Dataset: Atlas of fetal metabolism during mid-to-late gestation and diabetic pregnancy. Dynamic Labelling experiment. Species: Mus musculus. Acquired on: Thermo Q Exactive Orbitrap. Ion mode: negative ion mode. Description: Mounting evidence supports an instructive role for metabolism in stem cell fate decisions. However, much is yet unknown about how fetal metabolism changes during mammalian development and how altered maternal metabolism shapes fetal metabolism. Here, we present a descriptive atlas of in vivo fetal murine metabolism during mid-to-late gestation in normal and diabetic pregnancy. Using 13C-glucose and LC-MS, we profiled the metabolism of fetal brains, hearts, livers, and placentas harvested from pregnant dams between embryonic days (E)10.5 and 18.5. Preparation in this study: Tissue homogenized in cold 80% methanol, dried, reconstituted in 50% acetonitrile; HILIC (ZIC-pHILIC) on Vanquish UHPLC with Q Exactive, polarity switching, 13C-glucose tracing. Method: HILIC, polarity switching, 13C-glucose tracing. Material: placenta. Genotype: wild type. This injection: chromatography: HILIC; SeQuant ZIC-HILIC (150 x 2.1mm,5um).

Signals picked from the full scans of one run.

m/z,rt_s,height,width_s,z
181.0605,1062,7.5e3,40,-
182.9873,1066,1.1e4,626,-
143.9142,1069,1.2e4,393,-
305.2147,1069,9.7e3,83,-
378.8564,1069,7.8e3,53,-
236.8694,1073,1.0e4,272,-
310.8847,1073,9.5e3,83,-
297.2426,1073,9.3e3,196,-
149.0594,1076,9.5e3,303,-
138.9091,1076,8.0e3,27,-
114.9349,1076,7.7e3,33,-
397.8363,1079,9.3e3,23,-
116.9315,1082,1.1e4,108,-
264.1597,1082,7.7e3,20,-
94.9823,1086,1.3e4,72,-
242.8719,1086,1.1e4,282,-
200.0565,1086,9.8e3,82,-
227.1642,1086,8.2e3,20,-
336.8668,1089,9.1e4,512,1
398.8391,1089,1.2e4,128,-
159.0300,1089,1.0e4,26,-
185.0452,1089,8.5e3,20,-
260.9281,1089,8.4e3,33,-
178.0530,1089,8.4e3,40,-
134.8932,1092,3.2e4,79,-
448.8357,1092,1.0e4,89,-
217.0718,1096,1.0e4,16,-
158.0457,1096,9.5e3,23,-
215.0556,1096,9.3e3,36,-
176.0817,1096,7.5e3,36,-
220.9478,1099,8.4e3,36,-
232.0830,1099,8.1e3,33,-
153.0656,1105,3.0e4,39,-
156.9546,1105,9.2e3,36,-
166.0604,1109,4.1e4,36,-
159.8925,1109,1.0e4,36,-
514.8148,1109,1.0e4,191,-
136.8902,1109,9.3e3,43,-
397.8372,1109,8.2e3,26,-
354.8897,1112,1.1e4,181,-
117.0656,1115,9.6e3,43,-
246.0564,1115,8.5e3,53,-
436.8384,1118,9.1e3,85,-
280.2637,1122,9.8e3,69,-
286.0124,1122,8.6e3,43,-
294.9107,1125,8.0e4,498,-
166.0456,1125,1.9e4,43,-
131.0700,1125,1.0e4,125,-
253.0853,1125,1.0e4,86,-
305.2148,1125,1.0e4,26,-
164.0815,1125,9.7e3,95,-
155.0812,1125,7.8e3,33,-
172.9913,1125,7.5e3,43,-
118.0076,1138,1.4e5,472,-
370.8508,1138,1.4e4,466,-
139.0750,1141,8.5e3,23,-
123.0438,1145,8.3e3,72,-
125.0230,1145,8.2e3,23,-
412.8612,1154,1.3e4,286,-
116.9314,1154,8.5e3,33,-
315.8843,1158,3.0e4,478,-
256.9150,1158,1.9e4,478,-
166.0460,1158,1.8e4,69,-
310.8847,1158,1.0e4,52,-
105.0543,1158,8.7e3,33,-
122.0345,1161,1.1e5,132,-
393.9554,1161,9.4e3,33,-
239.8703,1161,8.8e3,59,-
205.1587,1161,8.8e3,26,-
354.8773,1164,7.3e4,508,-
547.9533,1164,2.0e4,475,-
161.0819,1164,8.5e3,23,-
94.9948,1168,1.1e4,108,-
122.0345,1171,1.2e5,13,-
507.9610,1171,1.4e4,386,-
96.9869,1171,9.0e3,59,-
204.0878,1174,9.0e3,33,-
230.0673,1174,9.0e3,56,-
192.0767,1177,9.5e3,46,-
242.8719,1177,9.4e3,36,-
415.8433,1177,9.0e3,29,-
156.9552,1181,1.3e4,85,-
192.9146,1181,8.6e3,53,-
254.9299,1184,3.7e4,362,-
156.9475,1184,1.3e4,445,-
393.8614,1184,8.9e3,26,-
133.0128,1184,8.7e3,20,-
552.7994,1187,1.4e4,389,-
198.9655,1187,1.1e4,217,-
236.8695,1187,8.3e3,30,-
176.0564,1187,8.1e3,39,-
370.8923,1191,2.9e4,240,-
252.9437,1191,2.2e4,402,-
166.0457,1191,2.1e4,85,-
94.9885,1191,1.2e4,280,-
224.0819,1191,9.8e3,105,-
436.8384,1191,8.9e3,53,-
232.9484,1194,3.8e4,322,-
448.8696,1194,2.7e4,214,-
392.8746,1194,2.2e4,325,-
270.8927,1194,2.0e4,372,-
310.8848,1194,1.0e4,75,-
220.9477,1194,9.0e3,69,-
392.8620,1197,4.1e4,445,-
488.8618,1197,2.5e4,332,-
492.8332,1197,2.4e4,365,-
296.8741,1197,2.0e4,485,-
214.9255,1197,1.8e4,385,-
430.8586,1197,1.4e4,187,-
630.7763,1197,1.3e4,286,-
406.9010,1201,1.5e5,319,1
292.9155,1201,4.8e4,325,-
332.9075,1201,2.2e4,338,-
292.8742,1201,1.0e4,122,-
352.8820,1204,2.2e4,325,-
84.0189,1204,1.1e4,79,-
161.0819,1204,9.4e3,23,-
232.9361,1207,1.0e5,392,-
414.8565,1207,1.8e4,355,-
276.9253,1207,1.7e4,315,-
388.8906,1207,1.6e4,135,-
526.8464,1207,1.1e4,112,-
210.9251,1207,8.8e3,79,-
251.9463,1211,3.5e4,392,-
155.9580,1211,2.5e4,398,-
410.8847,1211,2.1e4,349,-
330.8586,1211,1.5e4,336,-
156.0401,1211,1.1e4,36,-
288.0695,1214,3.1e4,362,-
310.9135,1214,2.9e4,425,-
566.8386,1214,2.3e4,319,-
408.8988,1214,1.9e4,125,-
316.8817,1214,1.9e4,369,-
525.9712,1214,1.2e4,244,-
174.9658,1214,1.1e4,369,-
291.1992,1214,9.0e3,30,-
214.9379,1217,1.3e4,312,-
332.8955,1220,2.6e4,439,-
470.8515,1220,1.7e4,306,-
396.0243,1220,1.0e4,66,-
131.0699,1220,9.7e3,30,-
447.9947,1224,2.9e4,408,-
330.9205,1227,3.2e4,379,-
274.9176,1227,1.1e4,227,-
321.0103,1227,9.7e3,26,-
139.0386,1227,8.0e3,23,-
173.9686,1230,1.6e4,415,-
377.1409,1230,1.5e4,362,-
94.9947,1230,1.1e4,26,-
177.0907,1230,1.0e4,53,-
248.0788,1230,9.4e3,50,-
130.0859,1230,9.0e3,46,-
253.0852,1233,1.1e4,56,-
338.8634,1233,9.6e3,29,-
229.0714,1233,9.3e3,72,-
97.0281,1233,9.3e3,39,-
444.0235,1237,9.0e3,46,-
233.9357,1240,1.2e4,266,-
242.1032,1240,8.4e3,52,-
352.8406,1243,1.2e4,373,-
99.0075,1243,9.5e3,39,-
94.9948,1247,1.2e4,29,-
169.0605,1247,1.1e4,46,-
161.0818,1247,9.9e3,33,-
136.9475,1250,2.6e4,438,-
525.9708,1253,1.1e4,76,-
131.0699,1253,1.0e4,72,-
226.0723,1253,9.9e3,29,-
188.0452,1253,9.4e3,43,-
255.9178,1260,2.7e4,465,-
234.9562,1260,1.8e4,341,-
514.8148,1260,1.1e4,121,-
149.0594,1260,1.0e4,174,-
123.0298,1260,9.0e3,36,-
210.0777,1263,1.2e4,46,-
436.8387,1263,1.1e4,36,-
96.9913,1263,9.8e3,33,-
229.0715,1263,9.5e3,36,-
177.0907,1263,9.3e3,36,-
114.9567,1263,9.0e3,66,-
520.8069,1263,8.8e3,26,-
386.1809,1263,8.2e3,29,-
126.0659,1266,1.0e4,59,-
94.9884,1273,1.3e4,105,-
194.9635,1276,3.6e4,358,-
134.8932,1276,1.7e4,95,-
194.9511,1279,1.3e5,485,-
294.9227,1279,2.2e4,319,-
166.0457,1279,2.2e4,141,-
183.1013,1279,1.1e4,135,-
264.9512,1289,1.1e4,128,-
366.0463,1292,1.4e4,329,-
314.8972,1292,1.2e4,240,-
204.0877,1292,1.1e4,118,-
498.7986,1296,1.1e4,43,-
114.9567,1296,1.1e4,20,-
139.0750,1296,1.1e4,46,-
125.0230,1296,9.7e3,23,-
94.0076,1302,2.1e4,289,-
352.8406,1302,1.0e4,53,-
